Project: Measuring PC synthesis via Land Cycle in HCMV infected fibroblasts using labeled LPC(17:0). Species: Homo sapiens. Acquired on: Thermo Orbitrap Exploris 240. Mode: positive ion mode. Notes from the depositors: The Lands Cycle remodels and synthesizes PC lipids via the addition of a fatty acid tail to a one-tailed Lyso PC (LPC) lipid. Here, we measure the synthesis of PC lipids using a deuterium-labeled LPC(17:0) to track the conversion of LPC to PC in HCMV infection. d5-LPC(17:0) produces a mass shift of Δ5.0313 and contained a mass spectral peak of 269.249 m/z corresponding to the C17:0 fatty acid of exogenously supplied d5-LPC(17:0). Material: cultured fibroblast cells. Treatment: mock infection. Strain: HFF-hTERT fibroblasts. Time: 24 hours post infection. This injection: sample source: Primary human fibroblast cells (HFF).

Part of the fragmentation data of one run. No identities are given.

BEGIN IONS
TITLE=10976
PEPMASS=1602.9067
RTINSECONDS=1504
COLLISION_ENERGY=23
228.962 93
243.819 78
407.792 84
624.324 75
825.682 84
1255.277 100
END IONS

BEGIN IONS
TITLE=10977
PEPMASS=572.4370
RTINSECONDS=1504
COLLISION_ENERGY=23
228.968 100
280.865 82
344.852 83
407.726 85
END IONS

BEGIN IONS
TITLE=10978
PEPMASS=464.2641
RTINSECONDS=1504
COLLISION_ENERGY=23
81.034 53
81.962 43
85.923 45
88.978 58
111.151 49
144.843 52
202.066 100
END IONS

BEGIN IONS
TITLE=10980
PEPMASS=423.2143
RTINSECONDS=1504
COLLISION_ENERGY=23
66.900 5
88.978 6
119.041 6
123.835 5
186.994 6
187.148 6
199.144 5
201.028 6
228.964 6
419.710 7
423.214 100
END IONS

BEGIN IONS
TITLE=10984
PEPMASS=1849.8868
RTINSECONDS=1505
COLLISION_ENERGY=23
214.026 92
243.162 90
253.228 88
360.268 100
417.626 94
446.660 85
577.452 97
724.544 82
916.740 92
1425.340 92
END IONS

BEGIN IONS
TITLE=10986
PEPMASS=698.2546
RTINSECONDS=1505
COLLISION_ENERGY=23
75.791 75
80.948 95
98.286 72
147.263 74
295.103 100
298.349 81
END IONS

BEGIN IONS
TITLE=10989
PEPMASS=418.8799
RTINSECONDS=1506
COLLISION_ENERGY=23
56.982 81
143.078 82
356.172 100
361.015 92
END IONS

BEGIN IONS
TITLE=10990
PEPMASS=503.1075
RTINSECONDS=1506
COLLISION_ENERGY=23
136.983 38
149.045 38
167.056 48
173.874 31
192.140 32
221.085 47
250.199 47
281.051 65
299.062 83
374.371 34
415.037 100
481.835 32
END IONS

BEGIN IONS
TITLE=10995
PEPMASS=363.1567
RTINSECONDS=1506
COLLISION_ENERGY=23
57.275 21
58.467 22
74.827 22
80.801 23
86.639 22
101.249 22
106.094 19
111.138 22
147.698 24
149.204 24
211.506 22
238.331 19
289.667 23
363.157 100
END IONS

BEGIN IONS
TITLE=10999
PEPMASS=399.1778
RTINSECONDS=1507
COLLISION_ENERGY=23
50.027 2
68.076 2
76.041 3
131.059 2
135.116 2
202.078 12
399.178 100
END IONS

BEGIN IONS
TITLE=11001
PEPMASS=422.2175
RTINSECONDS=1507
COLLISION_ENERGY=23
112.004 13
123.096 14
172.981 13
200.999 13
202.078 100
228.970 66
290.965 15
308.810 14
END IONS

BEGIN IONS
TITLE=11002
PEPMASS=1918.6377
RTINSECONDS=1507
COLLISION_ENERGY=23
165.121 14
202.078 100
233.053 13
257.512 17
276.669 18
381.091 15
709.845 16
1120.460 18
1613.874 19
END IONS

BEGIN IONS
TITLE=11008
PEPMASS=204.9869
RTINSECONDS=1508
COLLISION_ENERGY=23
75.009 8
83.006 8
88.978 14
126.976 9
131.945 9
179.802 10
202.078 57
204.987 100
END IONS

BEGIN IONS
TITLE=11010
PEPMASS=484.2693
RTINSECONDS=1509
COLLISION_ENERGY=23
56.901 21
73.076 21
83.028 19
96.912 18
138.997 21
159.887 20
165.175 20
202.078 100
228.963 22
231.286 18
235.014 19
484.274 49
END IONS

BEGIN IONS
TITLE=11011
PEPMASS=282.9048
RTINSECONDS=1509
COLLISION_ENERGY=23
87.016 23
122.978 22
126.889 22
202.078 100
203.085 21
228.972 24
243.176 24
END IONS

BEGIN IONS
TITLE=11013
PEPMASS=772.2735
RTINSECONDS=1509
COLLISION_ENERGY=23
80.948 18
93.062 14
102.044 16
107.967 21
202.078 100
208.785 14
228.959 37
228.973 28
375.069 16
449.414 15
585.181 16
646.723 15
655.672 17
704.870 21
END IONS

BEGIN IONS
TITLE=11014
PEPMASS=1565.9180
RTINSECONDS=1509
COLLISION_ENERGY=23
158.714 17
167.951 16
201.813 16
202.077 100
216.825 22
624.374 18
856.605 17
END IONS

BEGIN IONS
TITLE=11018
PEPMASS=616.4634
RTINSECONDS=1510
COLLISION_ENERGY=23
81.869 20
129.957 19
228.963 100
230.170 21
249.313 21
309.850 20
318.142 20
378.039 22
491.576 21
END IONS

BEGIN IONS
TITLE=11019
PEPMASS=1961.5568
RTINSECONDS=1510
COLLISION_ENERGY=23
157.312 81
161.208 92
205.113 86
298.263 88
596.746 88
1896.615 100
END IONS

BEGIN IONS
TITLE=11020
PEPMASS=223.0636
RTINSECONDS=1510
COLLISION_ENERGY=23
56.053 19
78.875 21
223.063 100
END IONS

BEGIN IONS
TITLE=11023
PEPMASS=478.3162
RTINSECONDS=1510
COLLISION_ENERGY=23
56.944 74
61.925 80
122.149 74
228.959 100
437.761 80
462.907 82
466.447 99
END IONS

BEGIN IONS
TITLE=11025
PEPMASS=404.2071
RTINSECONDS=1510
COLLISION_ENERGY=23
60.885 91
69.931 99
111.108 79
228.970 100
END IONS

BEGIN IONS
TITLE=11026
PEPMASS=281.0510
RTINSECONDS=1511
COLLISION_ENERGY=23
58.826 39
64.130 36
67.739 34
78.382 39
89.404 36
89.435 41
94.408 38
141.300 39
149.006 38
149.223 41
167.783 35
171.579 37
271.502 38
281.051 100
END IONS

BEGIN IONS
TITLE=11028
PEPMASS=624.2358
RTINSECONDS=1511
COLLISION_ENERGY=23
92.337 87
102.691 100
104.969 95
206.220 98
230.446 91
279.596 100
END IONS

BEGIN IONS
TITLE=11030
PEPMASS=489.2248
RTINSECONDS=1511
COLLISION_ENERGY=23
75.009 4
76.876 5
349.841 5
489.226 100
END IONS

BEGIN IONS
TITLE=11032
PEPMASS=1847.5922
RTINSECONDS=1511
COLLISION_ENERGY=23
225.099 82
246.811 89
278.046 100
320.287 83
460.660 85
633.913 77
699.286 86
1304.764 92
1569.383 91
END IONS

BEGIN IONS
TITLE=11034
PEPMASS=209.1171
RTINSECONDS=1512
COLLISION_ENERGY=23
135.080 67
209.117 100
END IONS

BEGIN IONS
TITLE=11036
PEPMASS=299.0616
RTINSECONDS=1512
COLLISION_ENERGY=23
86.049 34
186.041 39
200.819 40
204.834 37
225.127 85
228.958 82
228.974 100
265.881 38
297.022 35
END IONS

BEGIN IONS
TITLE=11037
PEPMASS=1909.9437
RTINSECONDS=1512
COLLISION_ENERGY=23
274.300 89
294.130 94
340.378 84
1125.857 100
1412.252 99
1432.758 85
1661.918 97
END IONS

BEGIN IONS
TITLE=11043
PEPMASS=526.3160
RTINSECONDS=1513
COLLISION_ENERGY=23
88.978 28
163.004 24
184.935 27
202.090 47
228.962 100
374.118 28
426.034 26
460.774 25
471.738 26
END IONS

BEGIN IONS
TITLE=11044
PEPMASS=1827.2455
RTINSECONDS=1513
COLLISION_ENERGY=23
191.488 90
252.939 88
279.022 92
324.661 77
332.709 97
451.423 88
489.624 94
621.554 100
1378.479 80
END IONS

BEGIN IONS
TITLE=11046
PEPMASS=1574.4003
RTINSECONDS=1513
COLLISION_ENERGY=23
202.089 100
372.880 64
419.554 59
END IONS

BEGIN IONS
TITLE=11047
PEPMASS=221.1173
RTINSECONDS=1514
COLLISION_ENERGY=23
90.977 22
138.906 4
148.097 5
172.037 5
202.090 8
221.117 100
END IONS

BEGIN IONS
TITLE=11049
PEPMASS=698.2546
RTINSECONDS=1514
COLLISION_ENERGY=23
74.052 64
88.978 100
112.890 73
165.882 78
228.965 97
229.281 68
264.796 73
401.237 70
439.902 76
END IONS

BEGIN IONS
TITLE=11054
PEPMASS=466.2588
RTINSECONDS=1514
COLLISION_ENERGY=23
151.965 100
155.018 87
350.156 98
375.169 86
END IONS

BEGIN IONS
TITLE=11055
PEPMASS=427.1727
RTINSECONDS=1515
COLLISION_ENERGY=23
83.042 17
202.089 25
220.090 20
228.967 76
258.145 17
386.326 16
391.227 16
427.173 100
END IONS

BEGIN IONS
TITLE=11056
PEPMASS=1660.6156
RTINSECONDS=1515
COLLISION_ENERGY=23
151.833 82
213.841 84
244.573 80
364.087 100
810.659 89
1312.229 92
1344.349 90
END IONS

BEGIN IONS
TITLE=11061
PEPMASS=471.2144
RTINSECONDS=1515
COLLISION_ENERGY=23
52.996 13
71.966 13
218.044 15
226.231 13
399.448 13
471.215 100
END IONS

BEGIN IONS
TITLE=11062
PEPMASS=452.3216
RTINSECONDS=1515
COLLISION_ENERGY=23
59.033 86
75.934 100
158.175 82
380.216 87
438.051 81
END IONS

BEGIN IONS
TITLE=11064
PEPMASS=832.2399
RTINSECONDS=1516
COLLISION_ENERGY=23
106.865 10
198.254 9
221.084 18
239.095 25
281.051 11
299.062 33
355.070 100
386.430 9
415.037 15
503.103 11
591.289 9
END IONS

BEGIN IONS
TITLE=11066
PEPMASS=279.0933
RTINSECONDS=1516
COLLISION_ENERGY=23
68.019 5
168.043 5
228.966 29
237.749 5
279.093 100
END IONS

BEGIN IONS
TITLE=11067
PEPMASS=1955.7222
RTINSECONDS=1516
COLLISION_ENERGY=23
195.013 24
228.956 50
228.971 100
261.180 26
263.422 23
336.255 29
359.009 26
361.228 25
1132.045 27
1398.050 28
1426.050 29
END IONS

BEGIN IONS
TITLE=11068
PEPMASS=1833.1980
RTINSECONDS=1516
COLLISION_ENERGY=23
153.305 96
169.168 93
169.821 82
235.683 92
255.394 87
343.796 95
362.582 93
372.563 82
454.569 90
464.158 99
560.008 91
566.333 83
572.663 88
600.183 94
726.279 100
896.137 87
1224.490 85
END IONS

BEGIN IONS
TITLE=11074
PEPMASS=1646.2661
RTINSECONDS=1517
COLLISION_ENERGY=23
152.498 42
156.671 48
169.836 48
202.089 100
251.562 46
496.168 49
1297.237 48
END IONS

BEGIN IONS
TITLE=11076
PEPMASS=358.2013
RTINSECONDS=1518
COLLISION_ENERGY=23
52.127 80
53.224 77
58.958 72
63.777 80
71.164 74
71.213 81
118.471 79
125.686 87
131.727 97
161.259 98
272.646 82
337.497 100
358.197 89
END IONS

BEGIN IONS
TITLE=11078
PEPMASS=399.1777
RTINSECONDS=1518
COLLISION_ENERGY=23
55.973 2
149.831 2
181.145 2
228.969 10
361.196 2
399.177 100
END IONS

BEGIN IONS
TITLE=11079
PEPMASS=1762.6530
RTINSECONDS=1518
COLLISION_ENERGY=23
173.310 80
174.336 74
743.504 80
811.370 92
1420.576 100
END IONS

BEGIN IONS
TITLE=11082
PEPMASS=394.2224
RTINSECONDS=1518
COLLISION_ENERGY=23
88.958 94
93.052 92
145.132 80
260.213 94
392.467 100
END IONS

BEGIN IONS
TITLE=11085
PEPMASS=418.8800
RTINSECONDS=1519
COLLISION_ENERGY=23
73.087 72
81.069 100
151.113 83
228.968 93
267.197 81
289.060 70
END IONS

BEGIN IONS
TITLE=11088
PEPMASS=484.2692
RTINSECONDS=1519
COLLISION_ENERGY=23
116.842 40
116.908 35
250.121 37
332.364 36
360.870 37
412.222 35
484.274 100
END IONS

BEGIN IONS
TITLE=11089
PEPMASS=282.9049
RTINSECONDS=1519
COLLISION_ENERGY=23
54.029 76
62.392 78
66.476 74
72.215 89
84.746 74
134.739 72
148.493 100
184.326 82
207.496 78
END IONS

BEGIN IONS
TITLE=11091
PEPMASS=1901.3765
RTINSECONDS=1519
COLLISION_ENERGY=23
164.063 75
174.860 90
187.550 100
212.121 90
316.462 81
367.200 87
369.971 93
847.098 98
940.913 95
973.397 88
END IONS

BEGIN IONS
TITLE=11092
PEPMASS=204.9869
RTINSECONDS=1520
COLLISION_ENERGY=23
88.978 17
175.830 11
202.090 24
204.987 100
END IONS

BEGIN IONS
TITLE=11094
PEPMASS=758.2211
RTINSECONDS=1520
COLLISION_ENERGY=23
104.891 6
149.045 12
167.055 8
168.099 5
202.089 8
221.085 20
225.044 10
228.969 5
239.096 20
281.051 33
295.103 7
296.191 5
299.062 100
321.777 5
341.019 15
355.070 42
359.028 33
376.998 4
415.036 44
429.089 50
503.108 49
563.073 5
END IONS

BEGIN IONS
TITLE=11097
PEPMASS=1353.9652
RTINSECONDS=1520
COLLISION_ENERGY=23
212.145 39
228.959 85
228.974 100
447.089 41
921.614 44
929.773 48
END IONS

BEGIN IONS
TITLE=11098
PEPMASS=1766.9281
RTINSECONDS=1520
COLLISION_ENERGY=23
210.360 80
236.068 81
263.352 88
303.518 79
361.907 83
410.659 82
498.900 86
541.338 100
568.835 76
708.561 90
734.968 79
740.738 81
1207.965 86
1269.582 83
1375.102 91
1420.758 86
END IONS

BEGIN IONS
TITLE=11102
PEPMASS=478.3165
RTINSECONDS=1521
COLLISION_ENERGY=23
54.016 91
55.926 80
64.906 100
97.905 91
150.929 90
END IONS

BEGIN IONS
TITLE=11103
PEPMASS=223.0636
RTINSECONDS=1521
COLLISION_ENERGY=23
54.057 14
181.845 17
202.052 17
205.773 15
223.064 100
END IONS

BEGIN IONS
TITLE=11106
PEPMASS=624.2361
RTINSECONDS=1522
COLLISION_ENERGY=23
70.440 66
88.462 73
114.753 75
148.483 70
149.425 68
177.505 80
216.589 64
228.966 100
311.772 73
END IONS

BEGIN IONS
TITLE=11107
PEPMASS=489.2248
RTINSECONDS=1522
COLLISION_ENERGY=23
54.000 5
60.915 5
98.117 5
116.940 5
184.079 5
210.936 5
228.955 6
444.923 5
474.554 5
489.225 100
END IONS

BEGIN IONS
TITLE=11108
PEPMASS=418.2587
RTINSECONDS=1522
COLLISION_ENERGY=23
62.918 52
64.915 53
74.890 51
114.135 58
202.089 100
228.961 65
228.972 59
232.786 48
249.914 52
331.905 58
370.830 53
END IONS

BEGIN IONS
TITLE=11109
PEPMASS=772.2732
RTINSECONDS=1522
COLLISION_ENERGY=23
87.881 52
102.127 51
107.130 57
107.967 67
126.071 51
139.857 48
202.089 100
224.898 48
264.966 51
407.088 57
514.535 56
634.920 58
663.461 55
END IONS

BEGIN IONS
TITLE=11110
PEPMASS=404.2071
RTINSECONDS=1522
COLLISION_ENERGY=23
90.110 16
168.979 18
202.078 100
223.799 15
250.860 15
331.376 17
END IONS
